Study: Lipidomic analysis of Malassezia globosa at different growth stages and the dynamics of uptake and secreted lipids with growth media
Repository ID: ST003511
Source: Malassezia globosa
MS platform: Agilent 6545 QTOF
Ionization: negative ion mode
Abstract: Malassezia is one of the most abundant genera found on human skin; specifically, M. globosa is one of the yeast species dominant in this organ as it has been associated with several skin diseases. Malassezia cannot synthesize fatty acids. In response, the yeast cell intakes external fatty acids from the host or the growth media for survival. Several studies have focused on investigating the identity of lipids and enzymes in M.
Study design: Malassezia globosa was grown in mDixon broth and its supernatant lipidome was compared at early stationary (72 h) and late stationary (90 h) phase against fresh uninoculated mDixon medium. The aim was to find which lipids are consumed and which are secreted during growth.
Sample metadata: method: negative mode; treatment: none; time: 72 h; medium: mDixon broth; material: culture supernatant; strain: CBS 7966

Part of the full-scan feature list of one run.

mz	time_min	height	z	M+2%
542.320	23.35	9.2e2	-	-
490.318	23.37	9.6e2	-	-
769.622	23.37	1.2e3	1	-
312.173	23.37	9.6e2	-	-
146.012	23.37	9.3e2	-	-
218.031	23.38	9.4e2	-	-
255.234	23.39	1.1e3	-	-
414.327	23.39	9.7e2	-	-
443.319	23.41	1.0e3	-	-
458.318	23.41	2.1e3	-	-
471.335	23.42	9.8e2	-	-
102.005	23.42	1.0e3	-	-
559.330	23.42	9.5e2	-	-
559.315	23.43	1.0e3	-	-
1866.408	23.43	1.8e3	1	-
1863.407	23.43	1.3e3	-	-
1749.411	23.44	1.9e3	-	-
175.004	23.44	1.8e3	-	-
218.032	23.44	9.7e2	-	-
1868.406	23.45	1.2e3	1	46
557.369	23.45	1.0e3	-	-
1864.407	23.46	1.7e3	1	-
475.316	23.47	1.3e3	-	-
513.329	23.48	9.6e2	-	-
558.316	23.48	1.0e3	-	-
514.326	23.52	2.4e3	-	-
157.013	23.52	1.4e3	-	-
415.314	23.52	1.4e3	-	-
543.317	23.54	1.5e3	-	-
248.961	23.55	1.1e3	-	-
157.017	23.55	9.2e2	-	-
415.323	23.56	1.5e3	-	-
559.313	23.57	1.1e3	-	-
103.002	23.58	2.3e3	-	-
531.318	23.58	2.0e3	-	-
490.316	23.58	1.0e3	-	-
593.132	23.59	9.8e2	-	-
118.900	23.61	9.9e2	-	-
517.321	23.62	1.7e3	-	-
128.002	23.63	1.6e3	-	-
516.324	23.64	1.9e3	-	-
530.321	23.64	1.3e3	-	-
102.005	23.64	1.2e3	-	-
136.892	23.64	1.4e3	-	-
231.017	23.64	1.1e3	-	-
118.997	23.67	1.3e3	-	-
532.319	23.67	1.2e3	-	-
542.320	23.67	1.2e3	-	-
415.309	23.67	2.2e3	-	-
461.332	23.68	9.5e2	-	-
116.929	23.68	1.7e3	-	-
415.318	23.69	1.8e3	-	-
559.314	23.70	1.2e3	-	-
335.013	23.70	1.1e3	-	-
139.007	23.70	1.8e3	-	-
572.313	23.70	1.1e3	-	-
825.630	23.70	9.3e2	-	-
573.310	23.72	1.0e3	-	-
1036.993	23.73	1.2e3	-	-
207.010	23.73	1.2e3	-	-
218.928	23.74	1.2e3	-	-
443.320	23.75	1.2e3	-	-
416.325	23.78	2.2e3	-	-
203.016	23.78	1.2e3	-	-
503.321	23.78	1.1e3	-	-
460.332	23.79	1.4e3	-	-
201.056	23.79	1.2e3	-	-
220.053	23.79	1.2e3	-	-
117.000	23.79	1.2e3	-	-
659.401	23.79	2.3e3	-	-
509.317	23.79	2.2e3	-	-
232.013	23.79	1.9e3	-	-
487.361	23.79	1.8e3	-	-
261.004	23.79	1.5e3	-	-
764.603	23.79	1.5e3	-	-
200.059	23.79	1.2e3	-	-
104.001	23.79	1.2e3	-	-
1678.392	23.79	1.0e3	1	55
205.014	23.80	2.1e3	-	-
186.007	23.80	1.8e3	-	-
313.218	23.80	1.4e3	-	-
218.031	23.80	9.6e2	-	-
1749.412	23.80	9.5e2	-	-
276.056	23.80	9.4e2	-	-
755.532	23.80	9.3e2	-	-
217.053	23.80	2.0e3	-	-
1750.410	23.80	1.7e3	1	88
147.009	23.80	1.6e3	-	-
431.301	23.80	1.4e3	-	-
383.318	23.80	9.2e2	-	-
187.004	23.81	2.4e3	-	-
305.048	23.81	2.1e3	-	-
304.051	23.81	2.0e3	-	-
275.057	23.81	1.9e3	-	-
319.100	23.81	1.8e3	-	-
289.058	23.81	1.7e3	-	-
203.001	23.81	1.4e3	-	-
277.053	23.81	1.3e3	-	-
1603.371	23.81	9.9e2	-	-
1175.778	23.82	2.2e3	1	-
144.052	23.82	2.1e3	-	-
265.052	23.82	1.8e3	-	-
133.010	23.82	1.8e3	-	-
113.003	23.82	1.8e3	-	-
502.365	23.82	1.7e3	-	-
216.055	23.82	1.0e3	-	-
701.584	23.82	9.3e2	-	-
114.005	23.82	1.7e3	-	-
202.002	23.82	1.3e3	-	-
510.320	23.82	1.2e3	-	-
260.008	23.82	1.1e3	-	-
190.004	23.82	1.1e3	-	-
231.015	23.82	1.1e3	-	-
289.110	23.82	1.0e3	-	-
185.010	23.82	9.9e2	-	-
274.060	23.83	1.9e3	-	-
191.015	23.83	1.6e3	-	-
149.009	23.83	1.6e3	-	-
607.461	23.83	1.5e3	-	-
248.960	23.83	1.3e3	-	-
242.177	23.83	1.1e3	-	-
292.057	23.83	1.0e3	-	-
246.065	23.83	9.3e2	-	-
318.104	23.83	1.5e3	-	-
177.001	23.83	1.0e3	-	-
315.077	23.83	9.8e2	-	-
1177.784	23.83	9.5e2	-	-
713.622	23.84	1.9e3	1	-
264.056	23.84	1.6e3	-	-
1753.411	23.84	1.4e3	-	-
225.026	23.84	1.3e3	-	-
297.244	23.84	9.4e2	-	-
190.019	23.84	1.5e3	-	-
165.001	23.85	2.0e3	-	-
224.029	23.85	2.0e3	-	-
161.005	23.85	1.2e3	-	-
173.061	23.85	1.2e3	-	-
309.174	23.85	1.0e3	-	-
1604.374	23.86	1.1e3	1	-
1912.444	23.86	1.0e3	-	-
1677.393	23.87	1.3e3	-	-
1952.477	23.87	1.2e3	1	103
399.294	23.87	9.5e2	-	-
104.021	23.87	2.0e3	-	-
1910.431	23.87	1.2e3	-	-
1869.433	23.87	9.7e2	1	72
255.233	23.88	1.0e3	-	-
1937.426	23.89	2.0e3	1	-
1842.419	23.89	1.0e3	1	70
1911.432	23.89	1.5e3	1	-
1943.420	23.89	1.3e3	-	-
457.321	23.90	1.6e3	-	-
415.320	23.91	2.3e3	-	-
485.338	23.91	1.0e3	-	-
573.308	23.92	1.4e3	-	-
272.984	23.93	1.4e3	-	-
412.311	23.93	1.4e3	-	-
294.183	23.96	1.3e3	-	-
116.920	23.96	9.7e2	-	-
284.268	23.98	1.2e3	-	-
491.321	23.98	9.9e2	-	-
415.323	23.99	1.9e3	-	-
501.307	24.04	1.0e3	-	-
118.900	24.05	9.8e2	-	-
460.334	24.05	1.0e3	-	-
415.316	24.06	2.4e3	-	-
770.624	24.07	1.2e3	-	-
768.624	24.07	9.6e2	-	-
248.961	24.07	9.5e2	-	-
557.369	24.08	9.4e2	-	-
503.303	24.09	1.0e3	-	-
513.331	24.10	1.1e3	-	-
721.454	24.10	9.3e2	-	-
415.309	24.11	2.4e3	-	-
559.313	24.11	1.2e3	-	-
475.313	24.11	9.6e2	-	-
543.316	24.11	1.4e3	-	-
490.317	24.11	1.1e3	-	-
1033.902	24.11	9.7e2	-	-
340.205	24.11	9.6e2	-	-
572.312	24.12	1.1e3	-	-
257.937	24.12	1.1e3	-	-
504.300	24.12	9.4e2	-	-
769.622	24.13	1.8e3	-	-
471.334	24.13	1.2e3	-	-
531.318	24.13	2.0e3	-	-
134.865	24.13	1.5e3	-	-
756.628	24.14	1.5e3	1	-
102.005	24.14	1.1e3	-	-
448.316	24.14	1.1e3	-	-
294.181	24.14	1.1e3	-	-
271.988	24.15	9.8e2	-	-
415.316	24.15	2.4e3	-	-
399.294	24.15	1.1e3	-	-
371.263	24.15	9.4e2	-	-
490.325	24.16	1.0e3	-	-
185.010	24.16	9.8e2	-	-
372.067	24.16	1.9e3	-	-
157.014	24.16	1.6e3	-	-
1604.373	24.16	1.4e3	1	-
